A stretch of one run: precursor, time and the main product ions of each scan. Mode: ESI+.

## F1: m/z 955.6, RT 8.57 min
{51.9 <27> 159.0 <60> 178.2 <29> 227.0 <100> 230.9 <26> 291.1 <27> 296.1 <27> 298.9 <29> 311.9 <34> 329.3 <29> 343.0 <26> 352.9 <24> 391.0 <27> 402.1 <29> 431.9 <32> 463.1 <37> 505.0 <28> 509.0 <26> 565.8 <29> 589.5 <26> 599.1 <25> 611.9 <30> 623.3 <24> 639.4 <25> 662.0 <29> 672.3 <33> 699.2 <26> 720.0 <27> 721.4 <27> 726.6 <26> 740.3 <24> 753.6 <25> 796.9 <31> 830.7 <27> 885.9 <30> 955.6 <65>}

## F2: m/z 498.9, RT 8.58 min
{104.9 <28> 139.1 <37> 159.0 <68> 160.0 <20> 161.0 <21> 162.9 <26> 163.9 <25> 177.1 <28> 184.1 <23> 184.9 <33> 184.9 <20> 194.1 <21> 203.1 <35> 204.1 <19> 227.0 <100> 227.0 <19> 230.9 <22> 231.9 <28> 245.1 <20> 251.1 <21> 263.1 <24> 296.2 <17> 305.2 <22> 322.9 <23> 377.7 <22> 417.2 <14> 429.4 <13> 431.3 <20> 453.4 <15> 457.3 <21> 464.3 <25> 467.8 <27> 496.3 <23> 496.4 <31> 497.3 <17> 499.2 <33>}

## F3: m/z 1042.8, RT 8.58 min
{102.5 <11> 105.6 <13> 159.0 <16> 165.1 <13> 219.1 <11> 226.9 <100> 248.4 <12> 253.6 <12> 276.9 <11> 282.9 <12> 294.9 <10> 317.3 <12> 320.2 <14> 321.9 <12> 362.9 <24> 377.2 <12> 383.3 <10> 406.0 <14> 430.9 <40> 431.9 <16> 434.2 <11> 448.9 <13> 480.3 <14> 500.9 <15> 566.5 <11> 586.5 <13> 610.7 <11> 648.6 <11> 727.2 <12> 770.8 <14> 771.3 <13> 796.8 <12> 805.2 <11> 842.7 <11> 844.5 <11> 1039.8 <11>}

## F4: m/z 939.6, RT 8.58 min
{136.0 <17> 159.0 <20> 219.2 <37> 227.0 <62> 234.9 <29> 242.9 <20> 277.1 <22> 277.2 <19> 277.2 <29> 301.0 <24> 301.2 <22> 301.2 <17> 319.9 <21> 362.9 <17> 420.8 <17> 432.9 <20> 437.3 <24> 442.8 <17> 486.4 <19> 556.9 <17> 566.9 <20> 587.9 <17> 605.2 <16> 631.7 <20> 643.8 <18> 649.6 <17> 674.8 <19> 725.8 <17> 761.0 <19> 791.7 <17> 892.7 <21> 901.2 <17> 909.8 <18> 939.2 <22> 939.6 <100> 939.8 <17>}

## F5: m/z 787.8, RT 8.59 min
{113.3 <28> 159.0 <33> 168.4 <26> 177.1 <33> 181.1 <29> 186.7 <30> 215.1 <29> 227.0 <100> 243.9 <47> 250.2 <32> 254.6 <35> 267.1 <33> 293.1 <27> 330.9 <34> 372.2 <26> 379.9 <27> 387.3 <26> 427.3 <28> 437.2 <28> 492.9 <30> 495.3 <32> 516.5 <29> 529.5 <26> 538.8 <36> 546.4 <34> 577.3 <30> 635.5 <29> 640.0 <26> 651.6 <26> 652.6 <26> 682.4 <44> 735.0 <30> 769.6 <26> 785.7 <37> 787.7 <26> 788.1 <38>}

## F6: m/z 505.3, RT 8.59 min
{68.6 <24> 79.9 <31> 108.0 <35> 123.0 <22> 159.0 <25> 184.9 <29> 195.1 <28> 225.6 <26> 226.9 <22> 232.9 <38> 257.2 <36> 259.1 <29> 262.9 <25> 264.6 <34> 283.1 <26> 289.1 <26> 298.9 <24> 344.2 <34> 344.9 <21> 347.2 <26> 371.2 <21> 372.2 <46> 381.2 <22> 384.8 <31> 389.2 <38> 391.2 <31> 421.5 <40> 443.3 <30> 445.2 <27> 467.2 <29> 489.3 <23> 503.3 <29> 503.3 <54> 503.4 <100> 505.3 <51> 505.4 <29>}

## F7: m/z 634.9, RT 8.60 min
{68.3 <11> 91.0 <11> 124.1 <13> 127.4 <12> 143.0 <10> 159.0 <55> 163.0 <13> 165.0 <10> 209.0 <10> 212.0 <10> 226.9 <100> 227.9 <23> 263.1 <10> 276.9 <13> 295.0 <10> 295.1 <11> 298.9 <10> 301.2 <12> 307.1 <11> 309.3 <14> 337.0 <12> 347.2 <16> 362.1 <10> 362.9 <18> 391.2 <10> 460.9 <10> 467.3 <12> 531.4 <10> 560.5 <12> 604.4 <11> 610.4 <11> 615.5 <10> 616.9 <14> 631.6 <11> 634.7 <13> 635.1 <12>}

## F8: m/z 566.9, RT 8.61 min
{48.0 <18> 51.6 <10> 70.2 <11> 74.4 <16> 83.2 <11> 87.6 <16> 98.3 <15> 114.0 <17> 126.0 <11> 126.9 <20> 159.0 <62> 163.5 <11> 178.1 <15> 182.0 <13> 223.1 <14> 225.4 <10> 227.0 <100> 237.1 <15> 291.7 <11> 302.1 <13> 322.9 <12> 335.2 <11> 339.2 <16> 361.2 <10> 362.9 <12> 362.9 <14> 366.9 <14> 374.2 <12> 446.3 <16> 501.2 <17> 523.6 <12> 532.4 <14> 536.3 <11> 563.3 <12> 565.1 <12> 566.7 <14>}

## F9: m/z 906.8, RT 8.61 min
{91.0 <16> 159.0 <23> 168.1 <12> 177.0 <14> 197.1 <16> 227.0 <100> 227.0 <11> 239.0 <12> 271.0 <11> 295.9 <11> 301.3 <14> 362.5 <13> 362.9 <65> 369.1 <12> 383.2 <11> 407.2 <11> 430.9 <15> 431.9 <12> 433.3 <13> 436.8 <12> 451.2 <14> 506.9 <12> 507.2 <12> 541.2 <15> 541.9 <17> 589.3 <15> 609.8 <12> 634.8 <11> 705.3 <12> 767.5 <13> 773.4 <12> 858.2 <12> 872.6 <12> 874.6 <16> 887.0 <13> 903.6 <12>}

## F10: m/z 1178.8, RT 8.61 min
{102.9 <27> 168.8 <29> 226.7 <31> 226.9 <100> 228.0 <29> 282.1 <27> 287.1 <36> 294.9 <44> 332.1 <26> 362.9 <55> 363.9 <47> 398.9 <26> 407.1 <27> 420.8 <32> 430.9 <54> 431.0 <27> 483.8 <25> 501.3 <28> 507.1 <25> 507.3 <25> 511.3 <29> 566.9 <64> 627.7 <34> 658.6 <29> 686.4 <34> 692.8 <25> 700.7 <31> 774.6 <25> 787.2 <32> 800.4 <25> 826.7 <33> 866.7 <28> 885.4 <31> 894.4 <28> 1097.7 <27> 1175.3 <25>}

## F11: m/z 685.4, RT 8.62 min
{121.1 <8> 159.0 <7> 162.9 <9> 189.1 <8> 213.0 <9> 226.9 <9> 230.9 <9> 231.0 <9> 235.1 <7> 237.0 <7> 237.1 <7> 253.1 <7> 253.1 <9> 339.1 <10> 343.0 <8> 343.1 <9> 344.3 <7> 373.3 <7> 390.9 <8> 401.1 <9> 474.4 <7> 483.4 <8> 486.4 <9> 546.4 <9> 553.5 <7> 603.5 <10> 617.5 <10> 625.3 <9> 669.6 <7> 682.1 <9> 682.5 <7> 683.6 <10> 683.6 <16> 685.3 <7> 685.4 <100> 685.6 <14>}

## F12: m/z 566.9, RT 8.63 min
{64.0 <12> 91.0 <17> 135.1 <13> 152.2 <11> 159.0 <59> 161.0 <16> 163.0 <16> 164.2 <12> 216.1 <18> 227.0 <100> 228.0 <12> 230.9 <15> 267.0 <11> 283.3 <11> 284.1 <12> 289.1 <13> 297.2 <16> 307.2 <11> 312.9 <13> 367.2 <11> 371.2 <12> 387.2 <12> 412.8 <13> 482.8 <14> 499.4 <12> 503.2 <12> 513.3 <15> 528.8 <12> 535.3 <12> 542.0 <16> 545.4 <14> 563.4 <11> 564.4 <12> 565.4 <15> 566.6 <14> 566.7 <15>}

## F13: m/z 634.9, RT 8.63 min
{48.8 <13> 85.8 <17> 90.7 <20> 91.0 <13> 94.7 <13> 98.7 <13> 123.1 <22> 124.0 <13> 137.1 <15> 143.0 <14> 143.3 <16> 144.8 <14> 159.0 <75> 159.1 <13> 194.1 <15> 209.1 <13> 227.0 <100> 227.0 <17> 228.0 <18> 229.0 <21> 233.2 <13> 253.1 <13> 279.1 <21> 282.3 <16> 304.8 <15> 307.2 <14> 352.8 <15> 354.3 <12> 366.9 <17> 387.2 <17> 404.1 <13> 461.3 <14> 565.3 <15> 593.4 <15> 610.1 <17> 631.9 <17>}

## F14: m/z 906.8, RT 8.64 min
{81.2 <15> 89.7 <16> 106.5 <17> 113.3 <12> 116.4 <12> 136.3 <11> 144.1 <16> 159.0 <20> 170.4 <15> 175.9 <12> 177.0 <11> 177.7 <13> 180.7 <12> 227.0 <100> 227.0 <25> 227.0 <14> 241.2 <13> 245.1 <12> 294.1 <11> 362.9 <37> 430.9 <25> 431.9 <15> 439.1 <14> 443.2 <12> 498.9 <17> 589.3 <12> 589.4 <14> 655.4 <12> 656.0 <11> 722.5 <13> 846.8 <16> 872.6 <18> 873.6 <12> 875.6 <13> 903.6 <14> 904.6 <13>}

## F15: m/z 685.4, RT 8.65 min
{90.9 <9> 93.7 <8> 135.0 <9> 158.9 <9> 159.0 <10> 183.0 <8> 184.9 <7> 197.1 <7> 252.9 <8> 306.1 <8> 334.9 <7> 383.2 <7> 421.3 <7> 445.3 <8> 445.3 <8> 478.3 <9> 520.0 <8> 522.5 <11> 529.1 <8> 583.4 <7> 597.8 <7> 619.0 <8> 625.6 <8> 639.4 <9> 641.9 <7> 649.4 <9> 662.4 <8> 663.3 <9> 663.6 <8> 682.5 <8> 683.8 <8> 683.8 <8> 685.4 <7> 685.4 <100> 685.5 <8> 685.7 <8>}

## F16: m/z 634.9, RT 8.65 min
{45.5 <16> 70.3 <15> 87.3 <20> 113.7 <21> 130.5 <15> 146.8 <19> 159.0 <64> 159.0 <21> 160.0 <18> 163.1 <22> 195.0 <15> 203.1 <16> 219.1 <16> 226.7 <16> 227.0 <100> 252.9 <16> 255.4 <16> 324.8 <18> 339.1 <17> 342.3 <18> 349.2 <16> 363.0 <16> 365.3 <19> 393.2 <19> 425.9 <17> 461.3 <17> 462.4 <19> 478.4 <16> 501.4 <19> 513.2 <19> 537.8 <19> 601.8 <18> 620.9 <16> 632.4 <17> 634.5 <18> 634.9 <20>}

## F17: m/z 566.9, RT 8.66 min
{51.2 <23> 56.1 <15> 77.5 <13> 91.0 <17> 123.1 <24> 135.0 <14> 148.3 <15> 159.0 <76> 161.0 <18> 162.9 <23> 221.6 <13> 222.9 <17> 224.7 <16> 226.9 <100> 227.3 <17> 228.0 <18> 232.1 <20> 295.1 <16> 298.9 <17> 358.7 <19> 370.8 <14> 413.8 <14> 446.3 <17> 467.3 <17> 479.8 <23> 491.3 <16> 496.2 <23> 503.4 <22> 531.6 <17> 534.3 <13> 536.3 <18> 543.7 <18> 563.4 <29> 564.4 <13> 565.4 <21> 566.6 <17>}

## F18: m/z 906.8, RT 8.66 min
{48.7 <14> 67.1 <14> 81.8 <15> 159.0 <45> 159.0 <17> 167.2 <13> 173.7 <15> 226.9 <100> 228.0 <14> 242.9 <13> 266.0 <13> 277.1 <14> 281.0 <13> 294.9 <40> 338.9 <15> 362.9 <53> 369.2 <21> 427.4 <15> 430.9 <39> 439.2 <14> 456.1 <14> 489.4 <13> 498.9 <35> 517.1 <15> 542.8 <19> 552.5 <15> 553.3 <14> 573.4 <14> 619.2 <13> 644.6 <16> 685.5 <13> 756.7 <14> 767.4 <15> 829.8 <14> 851.6 <15> 903.6 <17>}

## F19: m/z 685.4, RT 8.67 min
{68.5 <6> 91.0 <6> 93.1 <6> 151.9 <5> 155.0 <6> 166.1 <7> 207.9 <6> 227.0 <7> 243.1 <6> 244.9 <5> 256.9 <7> 257.0 <5> 262.1 <6> 299.2 <5> 301.2 <5> 305.2 <6> 345.9 <5> 361.3 <6> 413.2 <5> 418.4 <7> 444.8 <5> 452.8 <6> 473.3 <6> 500.9 <6> 552.4 <6> 614.5 <6> 625.5 <5> 642.5 <5> 651.2 <6> 659.8 <8> 677.4 <6> 682.1 <5> 683.6 <7> 683.8 <6> 685.4 <100> 685.6 <9>}

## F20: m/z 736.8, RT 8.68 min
{124.6 <41> 159.0 <96> 163.1 <32> 188.1 <30> 201.0 <35> 208.6 <50> 226.9 <100> 230.9 <51> 233.1 <31> 257.1 <32> 297.1 <37> 319.2 <30> 335.0 <38> 337.2 <33> 343.2 <34> 362.9 <53> 381.3 <68> 385.3 <37> 387.2 <36> 391.1 <38> 475.5 <34> 546.5 <30> 549.8 <32> 551.2 <32> 561.4 <42> 574.8 <33> 585.3 <44> 619.3 <45> 631.4 <35> 633.4 <34> 661.3 <40> 679.7 <34> 724.0 <37> 734.9 <48> 736.5 <70> 736.6 <39>}

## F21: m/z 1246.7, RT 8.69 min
{50.3 <16> 94.3 <20> 156.6 <30> 159.0 <18> 174.9 <18> 193.5 <16> 225.0 <19> 227.0 <100> 283.0 <21> 294.9 <18> 301.2 <17> 303.2 <24> 362.9 <26> 411.2 <15> 431.9 <15> 443.3 <21> 449.2 <20> 498.9 <15> 509.4 <17> 566.9 <37> 566.9 <20> 578.3 <24> 583.0 <16> 598.9 <18> 622.5 <19> 697.7 <18> 734.3 <15> 796.7 <16> 806.9 <26> 835.2 <32> 932.7 <17> 952.2 <21> 993.0 <16> 1049.0 <16> 1069.7 <19> 1190.6 <18>}

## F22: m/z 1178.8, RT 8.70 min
{73.6 <20> 109.9 <23> 129.2 <21> 155.7 <27> 159.0 <21> 226.6 <22> 227.0 <100> 228.0 <26> 243.9 <22> 248.1 <26> 279.1 <20> 362.9 <25> 430.9 <53> 431.0 <29> 437.2 <23> 440.2 <21> 447.9 <22> 465.2 <24> 498.9 <46> 524.9 <20> 566.9 <42> 566.9 <42> 579.1 <22> 580.8 <24> 634.9 <20> 634.9 <26> 701.4 <28> 702.9 <22> 723.9 <20> 737.5 <22> 742.5 <22> 906.8 <21> 964.7 <22> 972.2 <22> 1012.8 <24> 1038.8 <23>}

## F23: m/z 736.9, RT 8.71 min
{62.2 <24> 142.9 <27> 146.0 <28> 158.1 <23> 159.0 <65> 185.0 <23> 226.9 <61> 227.0 <31> 231.9 <23> 264.9 <25> 264.9 <37> 265.0 <25> 275.1 <28> 327.2 <27> 330.1 <25> 362.9 <26> 373.2 <28> 381.3 <100> 384.7 <26> 395.1 <24> 399.8 <32> 412.8 <23> 459.3 <25> 467.3 <25> 475.8 <28> 551.3 <24> 640.6 <25> 664.9 <27> 709.4 <26> 710.4 <26> 711.8 <36> 716.8 <23> 733.5 <30> 733.5 <25> 734.6 <32> 737.0 <35>}

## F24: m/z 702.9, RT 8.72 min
{67.0 <11> 74.3 <16> 76.0 <11> 80.2 <13> 82.9 <12> 100.2 <13> 100.5 <11> 133.0 <11> 156.9 <13> 159.0 <100> 213.0 <12> 226.9 <90> 228.0 <15> 228.9 <11> 229.0 <12> 232.2 <13> 275.1 <11> 279.1 <11> 290.4 <13> 318.2 <11> 341.2 <12> 369.3 <14> 377.2 <12> 429.4 <11> 435.4 <11> 441.3 <11> 531.4 <12> 611.1 <11> 642.0 <12> 659.3 <17> 684.7 <14> 698.5 <11> 699.4 <11> 699.5 <14> 700.4 <20> 700.7 <12>}

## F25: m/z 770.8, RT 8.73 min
{58.9 <9> 135.0 <11> 158.0 <11> 158.8 <9> 159.0 <20> 160.0 <11> 162.6 <9> 204.5 <11> 227.0 <100> 240.9 <10> 253.1 <9> 264.8 <13> 294.9 <17> 362.9 <12> 363.0 <15> 378.9 <10> 403.3 <10> 416.9 <9> 432.9 <10> 442.3 <11> 447.3 <9> 465.2 <10> 478.4 <10> 537.3 <9> 545.3 <12> 559.4 <14> 654.5 <10> 676.7 <13> 708.5 <10> 708.7 <11> 710.7 <11> 721.1 <10> 766.7 <9> 770.5 <15> 770.7 <10> 770.8 <9>}

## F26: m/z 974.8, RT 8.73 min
{50.5 <13> 157.0 <14> 159.0 <21> 180.4 <16> 201.0 <12> 201.0 <14> 223.0 <12> 227.0 <100> 253.8 <12> 263.1 <12> 265.2 <12> 266.7 <14> 271.0 <13> 305.2 <14> 309.1 <13> 351.0 <12> 362.9 <54> 364.0 <17> 430.9 <19> 431.9 <16> 433.0 <15> 437.2 <12> 444.4 <12> 463.2 <12> 483.9 <12> 486.9 <13> 496.8 <12> 498.9 <14> 566.9 <18> 634.9 <12> 728.8 <12> 753.5 <12> 796.9 <16> 888.1 <12> 944.6 <18> 946.7 <12>}

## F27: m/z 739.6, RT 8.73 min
{84.9 <29> 108.0 <41> 122.0 <35> 123.1 <29> 141.9 <30> 159.0 <58> 165.1 <34> 179.2 <29> 227.0 <59> 244.0 <40> 259.1 <29> 301.2 <32> 316.2 <35> 335.3 <31> 362.9 <28> 381.3 <89> 382.3 <49> 443.3 <29> 459.4 <31> 467.3 <34> 470.3 <40> 545.5 <32> 581.5 <33> 643.4 <35> 664.8 <31> 681.6 <30> 682.6 <32> 710.9 <35> 713.0 <30> 713.8 <35> 736.5 <38> 737.0 <38> 737.2 <40> 737.5 <63> 739.5 <100> 739.6 <42>}

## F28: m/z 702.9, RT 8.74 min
{47.1 <8> 65.5 <8> 66.3 <9> 68.5 <9> 74.3 <9> 80.1 <10> 83.3 <9> 91.0 <8> 95.8 <8> 116.5 <8> 138.7 <10> 157.1 <9> 159.0 <46> 227.0 <100> 228.0 <13> 298.3 <8> 320.9 <10> 322.7 <8> 335.9 <8> 362.9 <14> 379.0 <12> 432.3 <9> 452.8 <9> 519.4 <8> 544.5 <10> 612.5 <12> 638.6 <9> 641.4 <9> 642.6 <8> 655.5 <9> 699.5 <11> 699.9 <9> 700.0 <9> 700.4 <8> 700.5 <8> 702.5 <13>}

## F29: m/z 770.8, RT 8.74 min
{73.6 <8> 91.0 <7> 118.9 <7> 151.6 <10> 159.0 <45> 203.1 <7> 227.0 <100> 229.2 <9> 239.3 <9> 249.1 <8> 319.2 <10> 362.9 <24> 406.3 <8> 409.2 <7> 411.2 <8> 430.9 <19> 471.4 <8> 473.3 <8> 531.5 <9> 542.9 <8> 573.3 <8> 599.6 <8> 653.4 <8> 655.6 <8> 659.5 <9> 680.7 <9> 691.6 <8> 699.7 <8> 706.8 <8> 745.2 <8> 746.2 <8> 766.5 <8> 768.2 <9> 769.2 <9> 770.6 <10> 771.2 <8>}

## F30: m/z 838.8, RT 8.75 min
{56.7 <14> 83.2 <16> 91.0 <13> 111.0 <12> 139.0 <12> 144.9 <14> 154.8 <14> 156.0 <14> 159.0 <100> 173.1 <14> 175.1 <11> 184.9 <12> 192.0 <13> 227.0 <95> 239.1 <12> 242.9 <13> 271.0 <14> 294.9 <28> 296.0 <15> 352.9 <12> 362.9 <53> 363.0 <12> 364.9 <14> 366.9 <13> 385.5 <12> 430.9 <17> 445.3 <12> 529.3 <14> 629.5 <12> 667.5 <12> 693.1 <14> 770.7 <12> 804.5 <11> 835.5 <12> 837.1 <11> 839.0 <14>}

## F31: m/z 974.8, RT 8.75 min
{88.0 <16> 97.3 <20> 116.8 <15> 130.6 <16> 137.1 <17> 159.0 <20> 167.1 <16> 227.0 <100> 228.0 <20> 266.0 <15> 291.9 <14> 309.1 <14> 360.9 <14> 362.9 <55> 363.0 <14> 372.1 <16> 388.9 <14> 427.3 <15> 430.9 <79> 431.9 <15> 432.9 <15> 443.3 <16> 500.8 <17> 569.5 <16> 570.9 <13> 599.1 <19> 615.5 <15> 642.4 <17> 647.6 <14> 660.4 <13> 678.8 <17> 689.3 <14> 809.8 <16> 815.0 <16> 909.6 <14> 971.8 <14>}

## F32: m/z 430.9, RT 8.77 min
{47.2 <32> 91.0 <31> 104.0 <23> 116.3 <22> 135.1 <17> 159.0 <100> 159.6 <14> 177.5 <18> 184.9 <17> 205.1 <25> 227.0 <22> 227.1 <13> 227.8 <15> 228.0 <6> 242.2 <11> 302.7 <4> 311.3 <31> 345.2 <24> 345.4 <29> 373.2 <15> 375.2 <15> 429.2 <18> 429.2 <20> 429.3 <22> 429.4 <13> 430.9 <20> 431.2 <16> 431.3 <26> 431.3 <25>}

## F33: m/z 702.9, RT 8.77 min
{89.0 <8> 109.8 <6> 113.9 <7> 130.0 <7> 135.0 <8> 159.0 <29> 160.9 <7> 168.9 <6> 173.0 <6> 180.6 <8> 197.9 <8> 227.0 <100> 228.0 <10> 229.6 <6> 277.2 <8> 312.0 <8> 315.9 <7> 323.2 <7> 323.3 <8> 342.5 <7> 362.9 <16> 364.4 <7> 371.1 <6> 384.8 <8> 473.4 <8> 529.5 <6> 570.8 <7> 606.4 <7> 631.6 <7> 639.5 <7> 664.9 <9> 669.7 <7> 673.0 <6> 699.5 <8> 701.2 <9> 702.5 <11>}

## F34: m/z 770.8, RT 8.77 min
{141.0 <10> 147.4 <9> 159.0 <32> 159.0 <12> 179.2 <10> 193.0 <8> 195.5 <12> 205.0 <8> 216.1 <10> 223.1 <9> 227.0 <100> 228.0 <9> 229.0 <15> 294.9 <27> 347.2 <9> 362.7 <9> 362.9 <18> 363.6 <9> 364.8 <8> 364.9 <8> 371.2 <8> 420.9 <9> 430.9 <16> 447.9 <8> 484.1 <9> 498.9 <13> 525.4 <12> 541.4 <8> 549.3 <8> 566.9 <11> 589.4 <11> 614.6 <9> 708.8 <9> 767.5 <12> 770.6 <9> 770.7 <9>}

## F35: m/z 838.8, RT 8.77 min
{45.6 <11> 49.8 <8> 126.9 <12> 152.1 <10> 159.0 <18> 159.4 <10> 160.0 <9> 165.1 <10> 202.9 <9> 207.1 <9> 227.0 <100> 265.1 <8> 301.2 <11> 301.2 <9> 323.2 <11> 362.9 <49> 363.0 <10> 363.9 <9> 403.3 <9> 423.4 <9> 430.9 <16> 431.9 <9> 466.2 <9> 559.1 <9> 584.2 <11> 611.4 <9> 630.8 <9> 648.6 <9> 669.6 <9> 760.1 <11> 781.6 <9> 836.1 <10> 836.3 <9> 836.6 <14> 836.6 <17> 836.9 <9>}

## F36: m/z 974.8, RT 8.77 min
{120.7 <17> 133.0 <14> 137.1 <15> 159.0 <16> 173.9 <23> 217.1 <14> 227.0 <100> 228.0 <21> 229.0 <18> 229.8 <14> 230.9 <16> 242.9 <15> 288.8 <15> 294.9 <15> 309.1 <15> 337.1 <15> 362.9 <52> 372.2 <14> 395.1 <14> 430.9 <49> 431.0 <18> 434.9 <16> 498.9 <20> 503.8 <16> 515.5 <16> 516.4 <15> 528.8 <14> 547.8 <17> 568.8 <15> 602.4 <20> 616.6 <14> 701.3 <14> 702.6 <14> 721.8 <16> 796.8 <15> 923.8 <16>}

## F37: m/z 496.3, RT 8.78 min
{59.7 <22> 102.2 <27> 103.7 <15> 113.4 <26> 115.4 <33> 121.1 <27> 122.1 <20> 126.1 <34> 131.1 <27> 147.5 <26> 156.8 <26> 159.0 <76> 162.0 <8> 184.9 <29> 188.9 <34> 204.1 <27> 211.1 <33> 212.2 <5> 227.0 <100> 250.9 <37> 312.9 <32> 357.2 <36> 373.9 <31> 406.3 <16> 426.8 <27> 435.2 <21> 493.3 <30> 493.3 <21> 494.3 <22> 496.3 <33> 496.3 <21>}

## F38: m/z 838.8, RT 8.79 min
{53.1 <8> 83.1 <7> 91.0 <10> 92.5 <7> 120.2 <8> 159.0 <30> 173.1 <8> 175.1 <7> 178.3 <7> 227.0 <100> 229.0 <8> 229.0 <12> 229.0 <8> 230.9 <7> 237.1 <8> 271.0 <8> 283.3 <9> 294.9 <12> 309.1 <8> 362.9 <19> 363.0 <8> 414.5 <8> 420.9 <7> 430.9 <21> 431.9 <8> 441.6 <8> 454.9 <8> 487.6 <7> 543.8 <8> 631.2 <7> 700.5 <7> 737.7 <8> 803.0 <7> 813.0 <8> 836.6 <7> 838.7 <8>}

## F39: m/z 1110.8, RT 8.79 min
{99.0 <29> 146.1 <23> 159.0 <37> 160.0 <23> 197.1 <23> 209.1 <23> 216.4 <21> 227.0 <100> 243.9 <23> 260.1 <21> 329.2 <28> 341.0 <27> 361.3 <26> 362.9 <33> 363.0 <26> 363.9 <24> 364.9 <27> 366.9 <29> 430.9 <96> 446.4 <21> 446.4 <27> 489.3 <22> 497.6 <31> 534.8 <21> 539.2 <21> 542.2 <22> 566.9 <37> 575.2 <22> 604.9 <25> 625.4 <21> 635.9 <24> 702.9 <21> 770.9 <21> 773.8 <21> 863.3 <31> 865.2 <29>}

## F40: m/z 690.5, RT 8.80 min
{99.2 <31> 111.6 <25> 159.0 <28> 202.9 <25> 209.1 <28> 216.9 <38> 227.0 <31> 244.0 <36> 282.1 <27> 291.1 <28> 301.2 <33> 351.2 <25> 362.9 <25> 380.9 <25> 399.4 <31> 460.2 <26> 539.3 <25> 597.4 <29> 599.5 <27> 610.4 <28> 619.4 <25> 624.5 <29> 660.4 <27> 670.9 <28> 671.5 <27> 673.4 <30> 675.9 <33> 679.6 <27> 686.4 <31> 686.7 <34> 687.6 <29> 688.4 <28> 688.5 <42> 690.4 <33> 690.5 <100> 690.6 <28>}

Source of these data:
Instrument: maXis
Study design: Fractions of extracts from 39 marine-derived actinomycete bacterial strains were analysed by LC-MS for natural product discovery. Solvent blanks are interspersed between samples. No experimental comparison is designed.
This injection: run type: blank
Dataset: ICBG Stuffs Upload
